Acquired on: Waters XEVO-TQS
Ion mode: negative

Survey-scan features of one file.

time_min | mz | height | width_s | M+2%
4.30 | 159.088 | 2.8e6 | 16 | -
4.30 | 88.854 | 2.5e6 | 16 | -
4.30 | 180.791 | 2.4e6 | 13 | -
4.30 | 180.023 | 2.2e6 | 47 | -
4.30 | 136.808 | 1.9e6 | 16 | -
4.30 | 175.093 | 1.9e6 | 32 | -
4.30 | 218.179 | 1.7e6 | 37 | -
4.30 | 203.006 | 1.6e6 | 37 | -
4.30 | 88.790 | 1.5e6 | 42 | -
4.30 | 89.110 | 1.5e6 | 18 | -
4.30 | 168.691 | 1.4e6 | 32 | -
4.30 | 174.965 | 1.4e6 | 37 | -
4.30 | 88.726 | 1.4e6 | 37 | -
4.30 | 136.616 | 1.1e6 | 34 | -
4.30 | 218.243 | 1.0e6 | 37 | -
4.35 | 217.283 | 9.8e6 | 42 | -
4.35 | 200.573 | 5.3e6 | 45 | -
4.35 | 283.798 | 2.7e6 | 21 | -
4.35 | 89.046 | 1.9e6 | 29 | -
4.35 | 299.034 | 1.9e6 | 18 | -
4.35 | 398.835 | 1.6e6 | 42 | -
4.35 | 232.903 | 1.6e6 | 42 | -
4.35 | 59.658 | 1.6e6 | 29 | -
4.35 | 202.686 | 1.5e6 | 37 | -
4.35 | 203.198 | 1.4e6 | 42 | -
4.35 | 88.598 | 1.4e6 | 21 | -
4.35 | 217.667 | 1.4e6 | 18 | -
4.39 | 200.701 | 6.5e6 | 42 | -
4.39 | 201.982 | 3.3e6 | 34 | -
4.39 | 202.238 | 2.4e6 | 32 | -
4.39 | 217.731 | 1.4e6 | 50 | -
4.44 | 201.022 | 7.7e6 | 42 | -
4.44 | 200.829 | 6.3e6 | 45 | -
4.44 | 201.214 | 5.8e6 | 53 | -
4.44 | 146.987 | 2.4e6 | 21 | -
4.44 | 201.918 | 2.4e6 | 40 | -
4.44 | 202.110 | 2.2e6 | 24 | -
4.44 | 115.104 | 2.1e6 | 95 | -
4.44 | 217.987 | 2.1e6 | 13 | -
4.44 | 89.174 | 1.9e6 | 34 | -
4.44 | 283.670 | 1.7e6 | 21 | -
4.44 | 201.406 | 1.6e6 | 45 | -
4.44 | 203.134 | 1.5e6 | 26 | -
4.44 | 218.051 | 1.4e6 | 40 | -
4.44 | 172.980 | 1.4e6 | 58 | -
4.44 | 399.091 | 1.0e6 | 37 | -
4.44 | 137.064 | 9.6e5 | 21 | -
4.48 | 200.894 | 9.0e6 | 42 | -
4.48 | 216.514 | 8.5e6 | 40 | -
4.48 | 216.450 | 5.8e6 | 45 | -
4.48 | 217.411 | 3.7e6 | 42 | -
4.48 | 217.475 | 1.9e6 | 37 | -
4.48 | 174.901 | 1.8e6 | 18 | -
4.48 | 298.458 | 1.7e6 | 24 | -
4.48 | 200.381 | 1.6e6 | 42 | -
4.48 | 117.217 | 1.5e6 | 24 | -
4.48 | 451.390 | 1.3e6 | 18 | -
4.48 | 172.596 | 1.3e6 | 18 | -
4.48 | 174.709 | 1.2e6 | 21 | -
4.52 | 216.386 | 3.7e6 | 32 | -
4.52 | 201.342 | 3.6e6 | 47 | -
4.52 | 200.445 | 3.1e6 | 47 | -
4.52 | 211.329 | 2.8e6 | 18 | -
4.52 | 201.854 | 2.4e6 | 21 | -
4.52 | 146.795 | 2.2e6 | 21 | -
4.52 | 202.878 | 1.9e6 | 47 | -
4.52 | 202.046 | 1.7e6 | 45 | -
4.52 | 146.603 | 1.7e6 | 16 | -
4.52 | 252.749 | 1.7e6 | 13 | -
4.52 | 60.107 | 1.6e6 | 24 | -
4.52 | 147.179 | 1.6e6 | 24 | -
4.52 | 150.445 | 1.5e6 | 24 | -
4.52 | 114.592 | 1.5e6 | 24 | -
4.52 | 202.558 | 1.5e6 | 16 | -
4.52 | 217.795 | 1.4e6 | 18 | -
4.52 | 202.366 | 1.4e6 | 24 | -
4.52 | 146.539 | 1.2e6 | 18 | -
4.52 | 284.246 | 1.2e6 | 24 | -
4.52 | 175.221 | 1.1e6 | 24 | -
4.52 | 125.988 | 1.1e6 | 16 | -
4.57 | 62.155 | 6.3e6 | 66 | -
4.57 | 232.711 | 2.1e6 | 16 | -
4.57 | 498.503 | 2.0e6 | 21 | -
4.57 | 232.583 | 1.9e6 | 26 | -
4.57 | 172.788 | 1.7e6 | 18 | -
4.57 | 123.683 | 1.7e6 | 24 | -
4.57 | 233.160 | 1.6e6 | 34 | -
4.57 | 211.777 | 1.4e6 | 16 | -
4.57 | 498.567 | 1.4e6 | 21 | -
4.57 | 132.710 | 1.2e6 | 18 | -
4.57 | 124.067 | 1.1e6 | 21 | -
4.57 | 125.668 | 8.4e5 | 13 | -
4.61 | 201.150 | 7.1e6 | 53 | -
4.61 | 62.091 | 6.7e6 | 26 | -
4.61 | 201.470 | 2.2e6 | 29 | -
4.61 | 114.912 | 2.0e6 | 113 | -
4.61 | 146.859 | 2.0e6 | 13 | -
4.61 | 174.645 | 1.8e6 | 16 | -
4.61 | 217.603 | 1.6e6 | 16 | -
4.61 | 147.115 | 1.3e6 | 21 | -
4.61 | 116.833 | 1.3e6 | 16 | -
4.61 | 201.534 | 1.1e6 | 13 | -
4.61 | 95.192 | 1.0e6 | 18 | -
4.66 | 202.174 | 2.3e6 | 34 | -
4.66 | 202.750 | 2.1e6 | 16 | -
4.66 | 477.635 | 1.6e6 | 26 | -
4.66 | 232.519 | 1.5e6 | 16 | -
4.66 | 211.713 | 1.5e6 | 13 | -
4.66 | 116.640 | 1.4e6 | 26 | -
4.66 | 174.773 | 1.4e6 | 24 | -
4.66 | 172.724 | 1.4e6 | 50 | -
4.66 | 168.883 | 1.3e6 | 16 | -
4.66 | 451.262 | 1.1e6 | 13 | -
4.66 | 124.003 | 9.5e5 | 11 | -
4.66 | 172.468 | 9.3e5 | 16 | -
4.70 | 211.009 | 6.9e6 | 18 | -
4.70 | 211.137 | 6.8e6 | 18 | -
4.70 | 210.881 | 6.6e6 | 16 | -
4.70 | 61.899 | 6.4e6 | 26 | -
4.70 | 210.817 | 6.4e6 | 21 | -
4.70 | 210.945 | 6.3e6 | 21 | -
4.70 | 211.073 | 6.1e6 | 18 | -
4.70 | 211.265 | 5.9e6 | 13 | -
4.70 | 210.689 | 4.7e6 | 16 | -
4.70 | 61.515 | 4.6e6 | 71 | -
4.70 | 210.561 | 4.4e6 | 18 | -
4.70 | 211.201 | 4.4e6 | 21 | -
4.70 | 210.625 | 4.3e6 | 16 | -
4.70 | 211.393 | 2.8e6 | 13 | -
4.70 | 233.224 | 2.4e6 | 11 | -
4.70 | 211.457 | 2.2e6 | 21 | -
4.70 | 146.923 | 2.0e6 | 13 | -
4.70 | 146.731 | 2.0e6 | 18 | -
4.70 | 233.096 | 1.7e6 | 42 | -
4.70 | 114.720 | 1.7e6 | 76 | -
4.70 | 170.612 | 1.7e6 | 16 | -
4.70 | 210.369 | 1.5e6 | 18 | -
4.74 | 201.278 | 5.2e6 | 47 | -
4.74 | 210.753 | 4.7e6 | 21 | -
4.74 | 210.497 | 4.2e6 | 16 | -
4.74 | 211.521 | 2.5e6 | 13 | -
4.83 | 142.314 | 6.7e6 | 11 | -
4.88 | 141.610 | 7.3e6 | 11 | -
4.88 | 426.809 | 4.0e6 | 16 | -
4.92 | 656.927 | 1.0e7 | 11 | -
4.92 | 739.049 | 8.6e6 | 11 | -
4.92 | 656.735 | 8.6e6 | 11 | -
4.92 | 657.183 | 7.3e6 | 11 | -
4.92 | 656.607 | 7.1e6 | 11 | -
4.92 | 656.479 | 7.1e6 | 13 | -
4.92 | 656.543 | 7.0e6 | 11 | -
4.92 | 656.223 | 6.3e6 | 11 | -
4.92 | 656.991 | 5.8e6 | 13 | -
4.92 | 58.442 | 5.8e6 | 177 | -
4.92 | 344.678 | 5.3e6 | 13 | -
4.92 | 508.937 | 5.2e6 | 11 | -
4.92 | 427.001 | 5.0e6 | 13 | -
4.92 | 410.677 | 4.8e6 | 11 | -
4.92 | 344.742 | 4.8e6 | 16 | -
4.92 | 657.247 | 4.7e6 | 11 | -
4.92 | 492.678 | 4.5e6 | 8 | -
4.92 | 344.934 | 4.3e6 | 13 | -
4.92 | 426.553 | 3.9e6 | 16 | -
4.92 | 344.806 | 3.7e6 | 13 | -
4.92 | 426.617 | 3.3e6 | 11 | -
4.92 | 498.759 | 3.1e6 | 32 | -
4.92 | 345.126 | 2.9e6 | 16 | -
4.92 | 410.997 | 2.6e6 | 16 | -
4.92 | 498.823 | 2.5e6 | 29 | -
4.96 | 344.870 | 3.4e6 | 21 | -
5.01 | 178.806 | 1.0e7 | 58 | -
5.01 | 179.254 | 9.8e6 | 29 | -
5.01 | 178.678 | 9.1e6 | 18 | -
5.01 | 179.062 | 9.0e6 | 66 | -
5.01 | 178.742 | 8.3e6 | 69 | -
5.01 | 178.550 | 5.9e6 | 76 | -
5.01 | 179.382 | 5.4e6 | 13 | -
5.01 | 151.149 | 5.1e6 | 21 | -
5.01 | 150.957 | 4.0e6 | 21 | -
5.05 | 178.998 | 9.8e6 | 58 | -
5.05 | 179.190 | 9.1e6 | 29 | -
5.05 | 178.870 | 8.3e6 | 76 | -
5.05 | 200.765 | 4.2e6 | 63 | -
5.05 | 450.366 | 3.8e6 | 13 | -
5.05 | 151.021 | 3.1e6 | 42 | -
5.05 | 150.765 | 3.0e6 | 37 | -
5.05 | 178.486 | 3.0e6 | 55 | -
5.05 | 146.923 | 2.7e6 | 13 | -
5.05 | 283.606 | 1.9e6 | 8 | -
5.05 | 180.151 | 1.9e6 | 29 | -
5.05 | 88.790 | 1.5e6 | 13 | -
5.05 | 118.561 | 1.2e6 | 29 | -
5.10 | 179.318 | 5.8e6 | 53 | -
5.10 | 282.966 | 4.2e6 | 21 | -
5.10 | 283.030 | 4.2e6 | 113 | -
5.10 | 283.094 | 3.8e6 | 21 | -
5.10 | 200.509 | 3.4e6 | 37 | -
5.10 | 283.414 | 3.4e6 | 29 | -
5.10 | 200.445 | 2.1e6 | 13 | -
5.10 | 298.970 | 2.0e6 | 11 | -
